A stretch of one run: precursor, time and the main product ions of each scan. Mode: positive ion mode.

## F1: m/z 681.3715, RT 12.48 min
m=437.127 h=271
m=501.531 h=266
m=551.370 h=487
m=593.324 h=342
m=621.232 h=595
m=622.260 h=999
m=623.291 h=296
m=663.397 h=778
m=664.323 h=327
m=672.630 h=242

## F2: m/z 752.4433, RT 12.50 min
m=421.398 h=205
m=622.378 h=411
m=664.472 h=253
m=692.351 h=255
m=693.308 h=215
m=694.471 h=420
m=717.095 h=433
m=733.927 h=328
m=734.560 h=999
m=735.482 h=727

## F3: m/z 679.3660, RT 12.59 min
m=377.142 h=157
m=434.988 h=171
m=491.299 h=161
m=549.315 h=553
m=591.292 h=211
m=619.466 h=433
m=621.494 h=222
m=635.392 h=160
m=661.445 h=999
m=662.538 h=663

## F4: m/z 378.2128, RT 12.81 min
m=97.037 h=365
m=111.011 h=244
m=113.057 h=287
m=115.031 h=345
m=123.102 h=191
m=141.100 h=252
m=157.111 h=279
m=248.207 h=339
m=360.339 h=999
m=361.273 h=630

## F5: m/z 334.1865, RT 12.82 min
m=97.118 h=346
m=101.113 h=248
m=113.103 h=259
m=123.138 h=244
m=157.103 h=201
m=169.098 h=303
m=171.168 h=375
m=274.070 h=428
m=316.310 h=568
m=317.194 h=999

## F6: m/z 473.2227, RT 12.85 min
m=117.010 h=34
m=147.021 h=80
m=165.031 h=87
m=229.003 h=44
m=305.035 h=33
m=361.097 h=113
m=361.192 h=84
m=417.160 h=732
m=417.224 h=93
m=473.222 h=999

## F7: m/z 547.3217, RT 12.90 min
m=417.241 h=142
m=459.298 h=146
m=487.182 h=182
m=489.199 h=173
m=511.457 h=115
m=512.355 h=121
m=528.560 h=191
m=529.432 h=999
m=530.338 h=456
m=538.113 h=75

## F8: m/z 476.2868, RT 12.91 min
m=347.112 h=89
m=389.332 h=93
m=415.395 h=93
m=417.279 h=218
m=419.291 h=157
m=421.334 h=89
m=441.331 h=135
m=458.541 h=145
m=459.421 h=999
m=460.377 h=582

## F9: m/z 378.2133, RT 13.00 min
m=97.107 h=354
m=99.138 h=587
m=111.115 h=224
m=113.152 h=310
m=115.116 h=405
m=157.065 h=231
m=248.226 h=354
m=343.254 h=187
m=360.347 h=999
m=361.349 h=733

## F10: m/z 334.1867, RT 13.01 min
m=97.059 h=409
m=115.122 h=224
m=123.072 h=220
m=141.134 h=193
m=167.123 h=235
m=169.146 h=237
m=171.152 h=305
m=299.063 h=189
m=316.360 h=610
m=317.240 h=999

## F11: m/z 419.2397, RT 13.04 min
m=85.070 h=188
m=127.059 h=691
m=275.202 h=704
m=293.158 h=427
m=331.360 h=127
m=359.145 h=190
m=363.211 h=194
m=383.384 h=116
m=401.338 h=999
m=402.214 h=288

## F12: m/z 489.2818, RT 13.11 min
m=317.177 h=181
m=359.273 h=157
m=377.222 h=188
m=429.272 h=141
m=431.242 h=157
m=445.294 h=112
m=470.674 h=167
m=471.412 h=999
m=472.297 h=501
m=480.788 h=535

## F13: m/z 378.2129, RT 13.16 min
m=97.101 h=291
m=99.098 h=419
m=101.110 h=218
m=113.075 h=321
m=115.092 h=435
m=156.962 h=288
m=248.184 h=344
m=318.201 h=177
m=360.166 h=999
m=361.196 h=698

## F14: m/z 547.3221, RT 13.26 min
m=393.358 h=92
m=417.299 h=253
m=459.391 h=113
m=487.419 h=214
m=489.369 h=123
m=511.576 h=113
m=512.408 h=121
m=528.450 h=203
m=529.424 h=999
m=530.432 h=539

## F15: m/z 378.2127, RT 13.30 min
m=97.106 h=257
m=99.062 h=384
m=113.063 h=221
m=115.144 h=293
m=141.034 h=203
m=157.142 h=205
m=248.197 h=268
m=360.198 h=781
m=361.194 h=505
m=378.209 h=999

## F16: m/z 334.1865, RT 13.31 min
m=101.137 h=263
m=111.076 h=206
m=113.090 h=248
m=115.115 h=203
m=123.123 h=238
m=169.149 h=178
m=171.110 h=218
m=274.312 h=174
m=316.194 h=809
m=317.182 h=999

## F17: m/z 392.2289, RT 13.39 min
m=92.080 h=62
m=97.065 h=111
m=99.044 h=71
m=149.024 h=999
m=150.027 h=416
m=167.035 h=114
m=205.044 h=56
m=237.815 h=56
m=268.789 h=61
m=311.775 h=57

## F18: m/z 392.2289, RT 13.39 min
m=113.128 h=319
m=149.103 h=999
m=150.092 h=455
m=261.133 h=166
m=262.205 h=175
m=279.093 h=554
m=280.192 h=754
m=332.314 h=159
m=374.206 h=510
m=375.156 h=536

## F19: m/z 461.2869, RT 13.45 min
m=255.142 h=144
m=303.186 h=102
m=373.243 h=142
m=387.199 h=110
m=401.215 h=304
m=425.261 h=125
m=426.301 h=158
m=442.683 h=144
m=443.346 h=999
m=444.341 h=488

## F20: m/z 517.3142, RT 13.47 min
m=331.227 h=113
m=387.292 h=185
m=429.288 h=168
m=443.277 h=114
m=457.209 h=196
m=459.294 h=218
m=481.442 h=139
m=482.338 h=109
m=499.409 h=999
m=500.314 h=343

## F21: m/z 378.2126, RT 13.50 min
m=97.070 h=181
m=99.025 h=260
m=115.104 h=215
m=141.078 h=150
m=157.102 h=135
m=248.199 h=192
m=318.226 h=176
m=360.155 h=397
m=361.247 h=329
m=378.208 h=999

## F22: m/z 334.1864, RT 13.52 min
m=97.055 h=147
m=100.996 h=260
m=109.128 h=213
m=113.088 h=195
m=115.097 h=244
m=169.160 h=191
m=171.165 h=228
m=299.206 h=152
m=316.168 h=593
m=317.123 h=999

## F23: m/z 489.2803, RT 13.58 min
m=317.128 h=172
m=377.125 h=204
m=401.048 h=174
m=429.236 h=178
m=433.187 h=111
m=453.364 h=153
m=470.458 h=122
m=471.357 h=999
m=472.262 h=392
m=480.796 h=618

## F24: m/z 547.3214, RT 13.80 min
m=417.297 h=238
m=459.291 h=150
m=473.270 h=119
m=487.286 h=278
m=489.285 h=287
m=511.457 h=131
m=512.353 h=124
m=528.702 h=328
m=529.457 h=999
m=530.295 h=567

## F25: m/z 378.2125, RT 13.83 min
m=97.100 h=367
m=99.129 h=626
m=113.074 h=411
m=115.084 h=352
m=123.125 h=399
m=141.178 h=270
m=157.153 h=571
m=248.182 h=365
m=360.258 h=999
m=361.198 h=926

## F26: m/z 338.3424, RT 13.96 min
m=226.219 h=42
m=240.239 h=52
m=254.254 h=53
m=303.302 h=501
m=320.348 h=61
m=321.317 h=999
m=338.345 h=542

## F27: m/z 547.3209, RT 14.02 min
m=417.301 h=242
m=459.481 h=125
m=487.287 h=372
m=489.337 h=193
m=503.386 h=117
m=511.667 h=184
m=512.422 h=109
m=528.851 h=249
m=529.498 h=999
m=530.447 h=576

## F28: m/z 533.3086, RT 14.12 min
m=403.170 h=235
m=445.413 h=124
m=473.279 h=203
m=475.300 h=201
m=497.388 h=187
m=498.320 h=114
m=515.336 h=999
m=516.315 h=336
m=524.768 h=452
m=525.421 h=149

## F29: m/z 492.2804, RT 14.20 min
m=113.056 h=183
m=123.161 h=239
m=362.303 h=471
m=432.188 h=445
m=447.312 h=358
m=457.218 h=233
m=473.445 h=302
m=474.341 h=964
m=475.229 h=999
m=483.807 h=180

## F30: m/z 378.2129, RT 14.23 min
m=97.044 h=175
m=99.023 h=269
m=101.061 h=130
m=115.014 h=138
m=123.095 h=169
m=157.129 h=194
m=318.214 h=169
m=360.130 h=424
m=361.095 h=402
m=378.208 h=999

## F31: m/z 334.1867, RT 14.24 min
m=97.117 h=292
m=99.109 h=222
m=115.139 h=264
m=149.017 h=199
m=169.048 h=289
m=171.069 h=372
m=215.204 h=193
m=299.157 h=242
m=316.177 h=732
m=317.124 h=999

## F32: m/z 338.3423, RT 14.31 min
m=240.274 h=49
m=254.289 h=46
m=268.279 h=47
m=303.328 h=462
m=320.334 h=71
m=321.328 h=999

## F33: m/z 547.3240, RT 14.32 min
m=210.139 h=155
m=417.244 h=248
m=459.373 h=164
m=487.303 h=191
m=489.224 h=169
m=511.379 h=112
m=512.333 h=120
m=528.913 h=408
m=529.574 h=999
m=530.462 h=643

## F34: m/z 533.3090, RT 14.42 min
m=403.124 h=209
m=459.427 h=163
m=473.264 h=414
m=475.197 h=309
m=497.405 h=181
m=498.363 h=155
m=514.748 h=188
m=515.472 h=999
m=516.303 h=325
m=524.843 h=671

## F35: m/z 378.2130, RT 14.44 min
m=97.090 h=574
m=99.084 h=550
m=111.073 h=281
m=115.079 h=483
m=123.115 h=425
m=141.058 h=375
m=157.070 h=470
m=343.138 h=315
m=360.239 h=999
m=361.230 h=942

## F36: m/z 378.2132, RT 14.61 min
m=97.109 h=314
m=99.121 h=521
m=113.105 h=184
m=115.110 h=393
m=123.066 h=227
m=141.059 h=355
m=157.158 h=227
m=318.265 h=229
m=360.355 h=999
m=361.185 h=489

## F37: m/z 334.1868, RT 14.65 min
m=97.106 h=181
m=101.087 h=362
m=109.097 h=163
m=115.089 h=269
m=167.176 h=173
m=169.113 h=167
m=171.146 h=251
m=274.222 h=161
m=316.271 h=483
m=317.225 h=999

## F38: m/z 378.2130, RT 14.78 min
m=97.097 h=598
m=99.095 h=832
m=101.132 h=385
m=113.105 h=632
m=115.067 h=753
m=123.127 h=370
m=157.091 h=612
m=248.185 h=435
m=360.318 h=909
m=361.157 h=999

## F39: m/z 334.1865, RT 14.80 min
m=97.081 h=449
m=101.104 h=356
m=113.078 h=367
m=115.056 h=286
m=167.028 h=380
m=169.174 h=346
m=171.185 h=273
m=299.163 h=293
m=316.194 h=990
m=317.196 h=999

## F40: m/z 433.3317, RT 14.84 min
m=99.061 h=191
m=127.080 h=656
m=141.097 h=738
m=149.074 h=150
m=275.097 h=999
m=289.111 h=979
m=293.222 h=251
m=307.233 h=213
m=415.343 h=247
m=416.229 h=338

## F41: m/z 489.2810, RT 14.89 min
m=317.172 h=188
m=377.126 h=160
m=401.312 h=128
m=429.266 h=178
m=431.343 h=156
m=443.453 h=117
m=445.223 h=127
m=471.325 h=999
m=472.293 h=372
m=480.858 h=520

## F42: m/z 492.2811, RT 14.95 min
m=113.091 h=136
m=270.286 h=137
m=362.187 h=359
m=432.421 h=322
m=447.417 h=499
m=457.232 h=234
m=473.306 h=242
m=474.431 h=999
m=475.333 h=645
m=483.820 h=137

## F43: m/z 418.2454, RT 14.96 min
m=127.125 h=587
m=149.125 h=232
m=275.098 h=909
m=293.256 h=315
m=306.946 h=147
m=359.213 h=184
m=363.109 h=218
m=373.206 h=164
m=401.233 h=999
m=402.212 h=403

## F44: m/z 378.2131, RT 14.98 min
m=97.079 h=145
m=99.069 h=262
m=113.101 h=145
m=115.085 h=158
m=123.043 h=165
m=157.147 h=173
m=248.208 h=185
m=360.217 h=282
m=361.128 h=403
m=378.210 h=999

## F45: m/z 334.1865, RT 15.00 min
m=97.133 h=354
m=99.097 h=167
m=101.041 h=253
m=115.155 h=223
m=149.102 h=216
m=157.096 h=238
m=171.046 h=262
m=299.239 h=239
m=316.299 h=640
m=317.247 h=999

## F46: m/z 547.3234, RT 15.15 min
m=417.201 h=218
m=447.397 h=79
m=459.438 h=122
m=487.271 h=219
m=489.270 h=202
m=511.472 h=76
m=512.349 h=119
m=528.700 h=256
m=529.482 h=999
m=530.381 h=492

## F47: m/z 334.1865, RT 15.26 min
m=97.085 h=444
m=101.103 h=282
m=115.136 h=296
m=157.105 h=285
m=169.099 h=300
m=171.106 h=465
m=274.151 h=266
m=299.167 h=241
m=316.207 h=671
m=317.149 h=999

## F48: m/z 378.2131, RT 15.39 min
m=97.053 h=212
m=99.137 h=517
m=101.069 h=174
m=111.086 h=218
m=113.146 h=390
m=115.039 h=372
m=157.082 h=309
m=343.054 h=191
m=360.219 h=999
m=361.299 h=566

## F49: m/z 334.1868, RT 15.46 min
m=97.114 h=317
m=99.077 h=247
m=101.100 h=219
m=113.083 h=237
m=115.073 h=223
m=149.100 h=380
m=169.079 h=402
m=171.170 h=284
m=316.190 h=757
m=317.126 h=999

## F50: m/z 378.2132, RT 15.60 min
m=97.042 h=327
m=99.118 h=665
m=112.988 h=500
m=115.132 h=563
m=141.136 h=358
m=157.110 h=510
m=248.116 h=293
m=343.122 h=296
m=360.295 h=999
m=361.148 h=766

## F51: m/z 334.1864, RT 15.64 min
m=97.109 h=422
m=101.097 h=323
m=113.148 h=325
m=115.088 h=287
m=157.114 h=269
m=171.184 h=407
m=215.186 h=272
m=298.993 h=437
m=316.212 h=646
m=317.165 h=999

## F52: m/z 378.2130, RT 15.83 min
m=99.121 h=620
m=101.093 h=204
m=113.141 h=250
m=115.134 h=335
m=123.141 h=307
m=141.118 h=326
m=157.150 h=538
m=318.237 h=297
m=360.345 h=999
m=361.202 h=773

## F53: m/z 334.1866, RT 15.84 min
m=97.088 h=284
m=101.050 h=334
m=113.100 h=211
m=115.103 h=297
m=157.088 h=211
m=169.050 h=204
m=171.056 h=311
m=299.244 h=241
m=316.195 h=910
m=317.166 h=999

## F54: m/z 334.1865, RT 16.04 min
m=97.058 h=385
m=101.093 h=181
m=113.092 h=186
m=115.108 h=212
m=167.164 h=189
m=169.076 h=349
m=171.182 h=396
m=215.091 h=322
m=316.230 h=599
m=317.183 h=999

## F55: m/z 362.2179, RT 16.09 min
m=97.061 h=146
m=99.059 h=162
m=112.991 h=112
m=123.026 h=90
m=157.085 h=129
m=215.187 h=84
m=302.170 h=90
m=343.139 h=82
m=344.269 h=266
m=345.138 h=999

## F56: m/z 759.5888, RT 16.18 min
m=281.096 h=373
m=298.987 h=212
m=504.159 h=445
m=618.818 h=205
m=629.479 h=546
m=699.631 h=442
m=700.519 h=750
m=701.425 h=692
m=741.571 h=999
m=742.530 h=512

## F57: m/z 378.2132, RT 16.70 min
m=97.067 h=512
m=99.023 h=664
m=113.048 h=357
m=115.018 h=491
m=123.035 h=354
m=141.099 h=273
m=157.069 h=401
m=248.094 h=484
m=360.227 h=999
m=361.212 h=930

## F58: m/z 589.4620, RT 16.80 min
m=401.412 h=229
m=459.288 h=237
m=501.259 h=337
m=529.283 h=280
m=531.322 h=780
m=545.359 h=148
m=553.314 h=204
m=554.309 h=155
m=571.337 h=999
m=572.355 h=333

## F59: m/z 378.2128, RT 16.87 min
m=97.126 h=390
m=99.061 h=401
m=101.137 h=293
m=113.054 h=337
m=115.109 h=484
m=123.144 h=279
m=141.086 h=317
m=157.080 h=495
m=360.213 h=999
m=361.230 h=920

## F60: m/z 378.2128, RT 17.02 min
m=97.079 h=470
m=98.999 h=551
m=111.149 h=263
m=113.043 h=326
m=115.085 h=307
m=157.088 h=317
m=248.149 h=279
m=318.222 h=258
m=360.248 h=999
m=361.254 h=769

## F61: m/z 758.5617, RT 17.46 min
m=184.062 h=999
m=185.043 h=292
m=186.044 h=95

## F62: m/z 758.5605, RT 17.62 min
m=184.054 h=999
m=185.053 h=246
m=186.027 h=87

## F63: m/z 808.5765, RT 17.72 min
m=184.050 h=999
m=185.042 h=167
m=747.604 h=59
m=748.573 h=333
m=749.575 h=57

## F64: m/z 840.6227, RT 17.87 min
m=502.335 h=160
m=560.398 h=114
m=655.540 h=148
m=657.451 h=221
m=780.807 h=154
m=781.574 h=899
m=782.626 h=999
m=805.638 h=126
m=822.719 h=360
m=823.719 h=154

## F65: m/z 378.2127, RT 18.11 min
m=97.119 h=438
m=99.124 h=581
m=111.046 h=337
m=113.144 h=461
m=115.158 h=423
m=141.099 h=323
m=157.111 h=380
m=248.188 h=330
m=360.302 h=963
m=361.176 h=999

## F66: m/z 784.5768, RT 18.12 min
m=184.033 h=999
m=185.030 h=184
m=186.064 h=47
m=724.565 h=114
m=725.546 h=130

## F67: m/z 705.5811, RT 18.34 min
m=184.074 h=999
m=185.077 h=266
m=186.078 h=107

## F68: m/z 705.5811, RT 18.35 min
m=184.093 h=999
m=185.075 h=282
m=186.067 h=106
m=687.637 h=124

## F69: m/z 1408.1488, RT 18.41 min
m=703.680 h=945
m=704.639 h=999
m=705.613 h=174
m=717.648 h=41
m=718.652 h=49
m=886.714 h=660
m=887.702 h=880
m=888.684 h=181

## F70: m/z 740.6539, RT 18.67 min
m=184.107 h=999
m=185.050 h=235
m=186.057 h=80
m=710.858 h=65
m=722.749 h=138

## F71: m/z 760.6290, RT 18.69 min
m=146.982 h=103
m=184.074 h=258
m=185.077 h=58
m=577.564 h=999
m=701.557 h=480

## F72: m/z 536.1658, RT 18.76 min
m=147.066 h=133
m=149.045 h=485
m=221.085 h=141
m=281.052 h=999
m=299.062 h=710
m=326.967 h=120
m=341.019 h=155
m=344.977 h=174
m=359.029 h=117
m=415.038 h=524

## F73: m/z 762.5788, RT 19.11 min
m=184.074 h=999
m=185.077 h=431
m=186.078 h=446
m=187.081 h=113

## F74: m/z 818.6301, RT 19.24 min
m=184.081 h=999
m=635.486 h=54
m=759.659 h=135
m=760.648 h=577
m=780.633 h=82
m=790.894 h=101

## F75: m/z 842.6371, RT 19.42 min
m=146.982 h=319
m=184.074 h=359
m=637.520 h=188
m=659.502 h=999
m=783.490 h=174

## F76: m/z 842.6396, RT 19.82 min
m=184.029 h=320
m=550.289 h=56
m=782.529 h=141
m=783.542 h=730
m=784.625 h=999
m=792.594 h=40

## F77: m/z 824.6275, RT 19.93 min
m=184.009 h=579
m=185.034 h=169
m=186.010 h=69
m=641.555 h=60
m=764.625 h=103
m=765.523 h=999
m=766.676 h=120
m=806.650 h=49

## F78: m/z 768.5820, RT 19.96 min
m=184.013 h=999
m=185.041 h=228
m=186.021 h=76
m=527.420 h=66
m=627.517 h=68
m=709.522 h=88

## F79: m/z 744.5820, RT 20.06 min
m=184.032 h=999
m=185.021 h=224
m=186.053 h=69
m=503.359 h=55
m=504.426 h=41

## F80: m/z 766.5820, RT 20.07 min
m=184.073 h=298
m=625.575 h=999
m=705.608 h=85
m=706.558 h=994
m=707.510 h=440

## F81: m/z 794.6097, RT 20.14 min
m=184.063 h=999
m=611.517 h=127
m=734.756 h=60
m=735.535 h=854

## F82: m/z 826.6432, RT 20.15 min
m=184.183 h=150
m=464.490 h=103
m=589.556 h=116
m=766.680 h=116
m=767.546 h=999
m=768.614 h=598
m=788.161 h=97
m=791.908 h=109
m=808.793 h=133
m=817.637 h=150

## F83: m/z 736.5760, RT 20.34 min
m=184.074 h=999
m=185.077 h=255
m=186.078 h=100

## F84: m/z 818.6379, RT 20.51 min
m=184.085 h=182
m=759.677 h=124
m=760.672 h=999

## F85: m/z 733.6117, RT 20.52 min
m=184.074 h=999
m=185.077 h=259
m=186.078 h=120

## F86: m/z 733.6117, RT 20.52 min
m=184.067 h=999
m=185.065 h=275
m=186.058 h=125
m=715.675 h=149

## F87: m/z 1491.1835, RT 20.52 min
m=731.691 h=486
m=760.695 h=663
m=774.697 h=87
m=943.740 h=999

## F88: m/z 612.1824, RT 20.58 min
m=149.045 h=189
m=221.085 h=369
m=281.051 h=178
m=285.010 h=201
m=287.007 h=174
m=355.071 h=595
m=356.071 h=394
m=357.068 h=999
m=402.984 h=184
m=417.036 h=140

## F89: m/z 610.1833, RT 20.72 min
m=149.045 h=145
m=221.085 h=289
m=239.095 h=97
m=266.999 h=100
m=281.051 h=199
m=285.010 h=215
m=299.062 h=140
m=355.070 h=999
m=400.985 h=147
m=415.037 h=104

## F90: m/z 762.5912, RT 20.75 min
m=184.082 h=999
m=185.057 h=268
m=186.125 h=105
m=378.336 h=57

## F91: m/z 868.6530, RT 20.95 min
m=502.416 h=140
m=584.419 h=66
m=808.709 h=171
m=809.642 h=128
m=810.681 h=999

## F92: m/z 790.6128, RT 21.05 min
m=184.074 h=999
m=185.077 h=424
m=186.078 h=436
m=187.081 h=94

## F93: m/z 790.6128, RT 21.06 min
m=184.046 h=999
m=185.066 h=420
m=186.063 h=387
m=187.093 h=59

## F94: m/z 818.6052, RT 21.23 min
m=184.099 h=999
m=550.383 h=164
m=759.656 h=164

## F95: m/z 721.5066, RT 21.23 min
m=184.074 h=999
m=185.078 h=124
m=280.301 h=165
m=281.303 h=61

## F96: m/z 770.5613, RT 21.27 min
m=146.982 h=348
m=184.074 h=999
m=341.305 h=53
m=342.309 h=82
m=343.312 h=47
m=565.520 h=188
m=587.502 h=211
m=629.542 h=181
m=711.492 h=81

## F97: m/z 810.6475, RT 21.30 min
m=184.081 h=999
m=185.056 h=78
m=626.532 h=80
m=627.514 h=47
m=749.595 h=70
m=750.530 h=652
m=751.539 h=354
m=791.679 h=42
m=792.658 h=109

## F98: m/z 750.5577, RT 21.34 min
m=184.045 h=999
m=185.055 h=225
m=361.325 h=105
m=390.246 h=627
m=392.299 h=219
m=625.615 h=263
m=626.627 h=728
m=707.654 h=123
m=732.654 h=206
m=750.565 h=321

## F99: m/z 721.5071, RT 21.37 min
m=184.074 h=999
m=185.077 h=262
m=186.078 h=155

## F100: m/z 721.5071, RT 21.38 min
m=184.077 h=999
m=185.108 h=260
m=186.100 h=187
m=479.374 h=42
m=597.672 h=56

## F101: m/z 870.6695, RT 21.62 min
m=811.754 h=271
m=812.709 h=999

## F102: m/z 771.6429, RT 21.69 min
m=184.082 h=999
m=711.586 h=119
m=712.583 h=42
m=753.652 h=122

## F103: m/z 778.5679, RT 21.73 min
m=385.338 h=153
m=386.328 h=222
m=387.318 h=123
m=389.426 h=357
m=390.340 h=999
m=392.359 h=546
m=393.329 h=759
m=394.330 h=330
m=637.649 h=118
m=760.647 h=376

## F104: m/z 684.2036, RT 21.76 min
m=149.045 h=304
m=221.085 h=460
m=225.043 h=296
m=281.052 h=187
m=285.010 h=203
m=341.019 h=999
m=355.071 h=621
m=359.029 h=771
m=400.986 h=178
m=429.089 h=279

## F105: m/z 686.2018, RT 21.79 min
m=149.045 h=538
m=221.085 h=668
m=341.019 h=880
m=342.019 h=487
m=343.016 h=999
m=355.071 h=625
m=357.069 h=626
m=359.029 h=758
m=361.027 h=809
m=431.088 h=569

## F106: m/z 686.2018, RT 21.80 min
m=341.062 h=59
m=342.061 h=42
m=343.022 h=73
m=355.070 h=114
m=356.058 h=68
m=357.104 h=161
m=429.077 h=453
m=430.100 h=363
m=431.084 h=999
m=447.198 h=41

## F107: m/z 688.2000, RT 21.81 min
m=149.045 h=443
m=221.085 h=427
m=223.081 h=374
m=341.018 h=366
m=342.019 h=360
m=343.016 h=999
m=344.017 h=353
m=345.014 h=380
m=357.069 h=560
m=361.027 h=801

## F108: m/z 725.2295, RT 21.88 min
m=163.974 h=48
m=386.254 h=71
m=583.585 h=40
m=681.589 h=999
m=682.570 h=472

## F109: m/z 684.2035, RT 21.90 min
m=149.045 h=343
m=221.085 h=491
m=225.043 h=307
m=281.051 h=188
m=285.010 h=226
m=341.018 h=999
m=355.070 h=611
m=359.029 h=841
m=400.985 h=173
m=429.088 h=310

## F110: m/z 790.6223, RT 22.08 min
m=184.062 h=999
m=185.043 h=175
m=747.488 h=79

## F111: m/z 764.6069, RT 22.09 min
m=184.043 h=999
m=185.039 h=280
m=186.047 h=100
m=640.654 h=54

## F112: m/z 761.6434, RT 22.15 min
m=184.064 h=999
m=185.061 h=282
m=186.079 h=112
m=743.714 h=212

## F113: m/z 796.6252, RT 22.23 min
m=184.055 h=483
m=528.407 h=49
m=655.628 h=999

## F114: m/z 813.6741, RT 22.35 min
m=184.061 h=999
m=185.023 h=233
m=186.028 h=56
m=794.653 h=91
m=795.645 h=193

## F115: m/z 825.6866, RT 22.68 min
m=184.052 h=999
m=765.711 h=115
m=766.647 h=198
m=795.551 h=50
m=796.385 h=64
m=807.767 h=181

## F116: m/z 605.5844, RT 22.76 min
m=299.254 h=642
m=346.328 h=490
m=569.696 h=56
m=570.555 h=642
m=587.958 h=131
m=588.575 h=999

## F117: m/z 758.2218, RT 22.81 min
m=149.045 h=607
m=221.085 h=507
m=225.043 h=278
m=281.052 h=999
m=299.062 h=730
m=341.019 h=684
m=355.071 h=456
m=359.029 h=519
m=415.038 h=579
m=429.090 h=185

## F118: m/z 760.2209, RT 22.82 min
m=149.045 h=921
m=184.073 h=470
m=221.085 h=568
m=281.051 h=999
m=283.049 h=446
m=299.062 h=719
m=341.018 h=599
m=343.016 h=456
m=359.029 h=447
m=417.036 h=460

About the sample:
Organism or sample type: Homo sapiens
MS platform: LTQ Velos ETD
Run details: method: LC-MS/MS lipidomics positive mode; clinical group: undiagnosed disease network participant (proband or relative); material: blood plasma
Project: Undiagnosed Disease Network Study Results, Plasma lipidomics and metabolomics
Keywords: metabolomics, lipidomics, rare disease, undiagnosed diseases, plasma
